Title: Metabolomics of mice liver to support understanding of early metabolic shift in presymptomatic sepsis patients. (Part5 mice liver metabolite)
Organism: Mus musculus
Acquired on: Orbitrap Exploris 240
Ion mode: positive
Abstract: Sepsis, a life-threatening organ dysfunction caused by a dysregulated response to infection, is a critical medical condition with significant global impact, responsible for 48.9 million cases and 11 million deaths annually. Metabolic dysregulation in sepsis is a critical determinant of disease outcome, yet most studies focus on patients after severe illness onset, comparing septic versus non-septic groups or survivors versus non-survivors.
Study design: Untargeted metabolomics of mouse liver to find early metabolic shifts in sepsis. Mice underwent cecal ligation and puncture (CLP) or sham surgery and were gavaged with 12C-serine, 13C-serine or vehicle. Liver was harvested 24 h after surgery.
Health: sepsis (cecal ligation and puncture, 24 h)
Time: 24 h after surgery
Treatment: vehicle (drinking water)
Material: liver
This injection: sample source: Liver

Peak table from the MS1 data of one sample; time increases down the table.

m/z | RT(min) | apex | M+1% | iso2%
733.550 | 10.51 | 9.0e4 | - | -
314.269 | 10.52 | 1.5e5 | - | -
337.272 | 10.52 | 8.7e4 | - | -
688.521 | 10.53 | 3.4e5 | - | -
505.390 | 10.53 | 1.3e5 | - | -
644.495 | 10.55 | 4.5e5 | - | -
279.232 | 10.55 | 1.4e5 | - | -
564.359 | 10.55 | 9.4e4 | - | -
488.325 | 10.58 | 6.8e5 | 26 | -
515.262 | 10.58 | 2.6e5 | - | -
493.281 | 10.58 | 2.3e5 | - | -
408.368 | 10.59 | 5.8e5 | 28 | -
531.236 | 10.59 | 1.1e5 | - | -
521.829 | 10.59 | 9.7e4 | - | -
391.341 | 10.59 | 9.1e4 | - | -
379.238 | 10.60 | 4.9e5 | 32 | -
250.086 | 10.60 | 2.5e5 | - | -
557.445 | 10.60 | 2.3e5 | - | -
241.216 | 10.60 | 2.0e5 | - | -
384.193 | 10.60 | 1.3e5 | - | -
362.211 | 10.61 | 2.3e5 | - | -
135.080 | 10.61 | 1.2e5 | - | -
137.096 | 10.61 | 9.3e4 | - | -
512.416 | 10.62 | 5.9e5 | 30 | -
546.355 | 10.62 | 2.8e5 | 30 | -
173.117 | 10.62 | 2.4e5 | - | -
187.133 | 10.63 | 8.7e4 | - | -
303.253 | 10.64 | 9.0e5 | 14 | -
172.133 | 10.64 | 8.8e5 | 12 | -
285.242 | 10.64 | 7.1e5 | 21 | -
194.115 | 10.64 | 7.0e5 | - | -
155.107 | 10.64 | 5.1e5 | - | -
188.128 | 10.64 | 2.5e5 | - | -
341.209 | 10.64 | 1.9e5 | - | -
189.112 | 10.64 | 1.4e5 | - | -
352.246 | 10.64 | 1.3e5 | - | -
361.307 | 10.64 | 9.7e4 | - | -
320.279 | 10.64 | 9.0e4 | - | -
142.123 | 10.65 | 1.0e5 | - | -
535.335 | 10.65 | 9.4e4 | - | -
771.477 | 10.65 | 8.8e4 | - | -
557.348 | 10.66 | 8.9e4 | - | -
749.463 | 10.68 | 1.3e5 | 78 | -
532.351 | 10.70 | 6.8e5 | 29 | -
727.451 | 10.70 | 2.5e5 | 62 | -
732.547 | 10.70 | 2.2e5 | 54 | -
559.288 | 10.70 | 1.0e5 | - | -
441.298 | 10.70 | 9.7e4 | - | -
452.395 | 10.71 | 7.1e5 | 27 | -
705.437 | 10.71 | 2.6e5 | 87 | -
261.221 | 10.71 | 1.8e5 | - | -
457.350 | 10.71 | 1.2e5 | - | -
689.524 | 10.72 | 1.2e5 | - | -
401.338 | 10.73 | 2.2e5 | - | -
728.453 | 10.73 | 1.0e5 | - | -
683.424 | 10.75 | 3.8e5 | 76 | -
87.077 | 10.75 | 2.7e5 | - | -
645.498 | 10.76 | 1.5e5 | - | -
244.191 | 10.76 | 9.9e4 | - | -
587.868 | 10.76 | 8.8e4 | - | -
600.468 | 10.77 | 6.0e5 | 27 | -
199.126 | 10.77 | 1.0e5 | - | -
661.411 | 10.79 | 4.7e5 | 98 | -
543.842 | 10.80 | 1.0e5 | - | -
483.377 | 10.80 | 9.3e4 | - | -
556.442 | 10.81 | 5.7e5 | - | -
368.425 | 10.81 | 3.2e5 | - | -
496.421 | 10.82 | 6.1e5 | 30 | -
639.398 | 10.82 | 5.8e5 | 84 | -
576.377 | 10.82 | 2.6e5 | - | -
336.326 | 10.84 | 3.3e5 | 23 | -
507.369 | 10.84 | 1.1e5 | - | -
617.384 | 10.85 | 7.1e5 | 79 | -
468.389 | 10.85 | 5.2e5 | 26 | -
281.247 | 10.85 | 1.5e5 | - | -
716.516 | 10.85 | 1.3e5 | - | -
485.356 | 10.86 | 1.2e5 | - | -
557.348 | 10.87 | 9.4e4 | - | -
595.371 | 10.88 | 8.7e5 | 73 | -
424.363 | 10.88 | 3.5e5 | - | -
463.342 | 10.88 | 1.8e5 | 52 | -
672.490 | 10.88 | 1.7e5 | - | -
580.416 | 10.88 | 1.1e5 | - | -
175.090 | 10.88 | 1.1e5 | - | -
358.308 | 10.89 | 1.1e5 | - | -
573.358 | 10.92 | 9.3e5 | 69 | -
558.403 | 10.92 | 1.0e5 | - | -
369.428 | 10.92 | 9.9e4 | - | -
702.537 | 10.92 | 9.7e4 | - | -
365.303 | 10.92 | 9.4e4 | - | -
540.447 | 10.93 | 3.9e5 | 28 | -
441.330 | 10.93 | 1.7e5 | - | -
481.817 | 10.93 | 8.8e4 | - | -
551.345 | 10.94 | 9.8e5 | 58 | -
620.404 | 10.94 | 2.2e5 | - | -
820.598 | 10.94 | 1.3e5 | - | -
419.819 | 10.94 | 8.9e4 | - | -
629.466 | 10.94 | 8.8e4 | - | -
225.148 | 10.94 | 8.8e4 | - | -
421.340 | 10.95 | 9.9e4 | - | -
399.358 | 10.96 | 4.5e5 | 29 | -
649.303 | 10.96 | 9.8e4 | - | -
584.437 | 10.97 | 2.4e5 | 34 | -
529.332 | 10.98 | 7.6e5 | 78 | -
776.573 | 10.98 | 1.9e5 | 43 | -
609.380 | 10.98 | 1.0e5 | - | -
469.295 | 10.98 | 9.5e4 | - | -
468.290 | 10.99 | 1.3e5 | - | -
514.377 | 10.99 | 9.2e4 | - | -
679.341 | 10.99 | 8.8e4 | - | -
536.390 | 10.99 | 8.6e4 | - | -
732.547 | 11.00 | 3.5e5 | 46 | -
470.351 | 11.00 | 9.2e4 | - | -
540.411 | 11.01 | 2.5e5 | 36 | -
804.493 | 11.01 | 9.4e4 | - | -
507.319 | 11.03 | 6.2e5 | 62 | -
688.521 | 11.03 | 4.9e5 | 43 | -
255.232 | 11.03 | 3.7e5 | - | -
584.473 | 11.03 | 1.9e5 | - | -
253.214 | 11.04 | 6.4e5 | - | -
237.221 | 11.04 | 1.5e5 | - | -
644.494 | 11.05 | 6.4e5 | 38 | -
952.578 | 11.05 | 2.0e5 | 77 | -
485.306 | 11.06 | 3.9e5 | - | -
522.355 | 11.07 | 5.0e5 | 28 | -
496.384 | 11.07 | 2.1e5 | - | -
708.457 | 11.08 | 1.2e5 | - | -
332.860 | 11.08 | 1.1e5 | - | -
600.468 | 11.09 | 8.5e5 | 36 | -
908.552 | 11.09 | 3.5e5 | 61 | -
286.274 | 11.09 | 1.1e5 | - | -
422.327 | 11.09 | 1.0e5 | - | -
429.240 | 11.10 | 1.7e5 | - | -
496.340 | 11.10 | 1.6e5 | - | -
631.392 | 11.10 | 8.7e4 | - | -
556.442 | 11.11 | 1.1e6 | 32 | -
413.266 | 11.11 | 1.0e6 | 29 | -
312.362 | 11.11 | 2.0e5 | - | -
463.293 | 11.11 | 1.4e5 | 52 | -
150.027 | 11.11 | 1.0e5 | - | -
197.154 | 11.11 | 9.2e4 | - | -
665.460 | 11.12 | 1.2e5 | - | -
113.132 | 11.12 | 1.0e5 | - | -
746.562 | 11.12 | 9.7e4 | - | -
864.525 | 11.13 | 4.1e5 | 47 | -
628.463 | 11.13 | 2.3e5 | 29 | -
358.368 | 11.13 | 1.6e5 | - | -
684.297 | 11.13 | 1.2e5 | - | -
557.348 | 11.13 | 9.2e4 | - | -
698.264 | 11.15 | 9.3e5 | - | -
71.086 | 11.15 | 2.3e5 | - | -
700.264 | 11.15 | 1.1e5 | - | -
352.321 | 11.15 | 9.2e4 | - | -
820.499 | 11.18 | 3.9e5 | 62 | -
292.285 | 11.18 | 3.5e5 | - | -
297.241 | 11.18 | 2.1e5 | - | -
364.834 | 11.18 | 8.8e4 | - | -
675.262 | 11.19 | 1.4e5 | - | -
85.101 | 11.19 | 8.7e4 | - | -
637.305 | 11.20 | 2.6e5 | 34 | -
513.321 | 11.20 | 1.3e5 | - | -
407.337 | 11.20 | 1.2e5 | - | -
512.316 | 11.20 | 1.2e5 | - | -
380.337 | 11.21 | 8.7e5 | 28 | -
363.311 | 11.21 | 6.0e5 | 19 | -
659.287 | 11.21 | 2.7e5 | - | -
389.306 | 11.21 | 1.1e5 | - | -
114.066 | 11.21 | 9.0e4 | - | -
319.284 | 11.22 | 9.4e5 | 19 | -
336.311 | 11.22 | 6.7e5 | 17 | -
776.473 | 11.22 | 3.8e5 | 55 | -
255.158 | 11.22 | 9.3e4 | - | -
540.410 | 11.23 | 2.3e5 | 28 | -
477.301 | 11.23 | 8.8e4 | - | -
732.447 | 11.26 | 3.9e5 | 49 | -
694.496 | 11.27 | 1.3e5 | - | -
269.248 | 11.28 | 3.6e5 | 20 | -
309.240 | 11.28 | 1.1e5 | - | -
688.421 | 11.29 | 3.3e5 | 50 | -
556.342 | 11.29 | 1.5e5 | - | -
315.253 | 11.29 | 1.1e5 | - | -
699.267 | 11.30 | 2.8e5 | - | -
557.348 | 11.30 | 1.2e5 | - | -
280.263 | 11.31 | 2.2e5 | - | -
448.335 | 11.31 | 1.1e5 | - | -
644.394 | 11.32 | 2.6e5 | 51 | -
150.112 | 11.32 | 9.1e4 | - | -
601.373 | 11.33 | 1.2e5 | - | -
452.358 | 11.33 | 1.1e5 | - | -
349.237 | 11.34 | 1.9e5 | - | -
600.368 | 11.34 | 1.7e5 | - | -
426.325 | 11.34 | 1.3e5 | - | -
790.589 | 11.35 | 1.6e5 | 46 | -
479.371 | 11.37 | 1.1e5 | - | -
512.795 | 11.37 | 9.1e4 | - | -
289.274 | 11.38 | 1.9e5 | - | -
87.085 | 11.38 | 1.0e5 | - | -
678.338 | 11.39 | 4.5e5 | 21 | -
609.381 | 11.39 | 9.6e4 | - | -
481.817 | 11.39 | 9.5e4 | - | -
